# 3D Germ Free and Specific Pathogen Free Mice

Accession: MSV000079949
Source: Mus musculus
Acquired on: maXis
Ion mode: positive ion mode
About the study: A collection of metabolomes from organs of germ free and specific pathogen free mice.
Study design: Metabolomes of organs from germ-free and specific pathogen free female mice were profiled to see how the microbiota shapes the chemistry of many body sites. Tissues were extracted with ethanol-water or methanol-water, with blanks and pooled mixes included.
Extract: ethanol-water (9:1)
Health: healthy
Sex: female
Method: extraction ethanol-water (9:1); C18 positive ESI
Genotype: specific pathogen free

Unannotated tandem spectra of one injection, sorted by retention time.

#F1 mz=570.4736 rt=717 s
124.0858 -> I=100 | 184.8976 -> I=18 | 80.9494 -> I=17 | 274.1550 -> I=17 | 567.4845 -> I=17 | 197.0812 -> I=17 | 163.0739 -> I=16 | 290.9367 -> I=16 | 223.1305 -> I=16 | 123.0938 -> I=16
311.2886 -> I=15 | 201.0892 -> I=15 | 208.1292 -> I=15 | 164.9654 -> I=14 | 527.3676 -> I=14 | 241.0396 -> I=14 | 367.1545 -> I=13 | 125.0772 -> I=13 | 132.9900 -> I=13 | 127.0854 -> I=13
253.2544 -> I=13 | 343.2188 -> I=13

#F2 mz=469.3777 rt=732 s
469.3779 -> I=100 | 287.1741 -> I=48 | 90.9786 -> I=14 | 109.1043 -> I=12 | 467.5436 -> I=9 | 104.9748 -> I=8 | 198.9975 -> I=8 | 185.0263 -> I=8 | 161.0142 -> I=7 | 466.5448 -> I=7
153.9871 -> I=7 | 431.3812 -> I=7 | 173.0823 -> I=7 | 288.1743 -> I=7 | 426.3292 -> I=7 | 467.3847 -> I=7 | 467.3480 -> I=7 | 190.1008 -> I=6 | 309.9995 -> I=6 | 383.2758 -> I=6
253.1027 -> I=6 | 401.2670 -> I=6

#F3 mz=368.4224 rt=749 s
368.4220 -> I=100 | 324.3259 -> I=15 | 121.0082 -> I=10 | 135.1208 -> I=9 | 91.0522 -> I=8 | 81.0726 -> I=8 | 129.0873 -> I=8 | 255.1298 -> I=8 | 240.2648 -> I=8 | 123.1187 -> I=7
165.9263 -> I=7 | 133.0871 -> I=7 | 258.0816 -> I=7 | 366.3767 -> I=7 | 112.9599 -> I=7 | 149.9677 -> I=7 | 245.1111 -> I=7 | 144.0439 -> I=7 | 184.2073 -> I=7 | 90.9744 -> I=7
303.1281 -> I=7 | 159.0021 -> I=6

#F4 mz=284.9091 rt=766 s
107.0646 -> I=100 | 111.0857 -> I=99 | 164.1240 -> I=95 | 97.0999 -> I=84 | 269.2253 -> I=84 | 208.1436 -> I=81 | 267.1145 -> I=78 | 124.0893 -> I=77 | 240.2410 -> I=77 | 215.1212 -> I=74
243.0901 -> I=74 | 127.0810 -> I=73 | 175.0755 -> I=73 | 80.9458 -> I=71 | 199.1461 -> I=71 | 229.1388 -> I=71 | 193.0639 -> I=70 | 239.1146 -> I=70 | 271.2008 -> I=70 | 111.1150 -> I=68
244.1156 -> I=68 | 165.1110 -> I=67

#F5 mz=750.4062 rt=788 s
709.3797 -> I=100 | 710.3806 -> I=58 | 711.3782 -> I=30 | 712.3835 -> I=27 | 216.9198 -> I=13 | 403.2844 -> I=8 | 709.4643 -> I=7 | 331.1955 -> I=7 | 226.9552 -> I=6 | 274.8836 -> I=6
287.9473 -> I=6 | 148.9913 -> I=6 | 218.9253 -> I=6 | 416.8779 -> I=6 | 711.2731 -> I=6 | 462.1798 -> I=5 | 153.1324 -> I=5 | 410.8564 -> I=5 | 710.9233 -> I=5 | 747.4376 -> I=5
135.0035 -> I=5 | 212.0883 -> I=5

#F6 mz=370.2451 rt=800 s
124.0876 -> I=100 | 125.0900 -> I=42 | 189.1172 -> I=28 | 148.0899 -> I=28 | 125.0704 -> I=27 | 230.1403 -> I=21 | 269.2706 -> I=19 | 254.1438 -> I=18 | 164.0832 -> I=16 | 167.0965 -> I=15
324.3611 -> I=15 | 123.1214 -> I=15 | 166.0981 -> I=15 | 165.1161 -> I=14 | 124.0650 -> I=14 | 210.1473 -> I=14 | 83.0609 -> I=14 | 123.0772 -> I=14 | 324.3254 -> I=14 | 331.8541 -> I=14
255.8392 -> I=13 | 106.9988 -> I=12
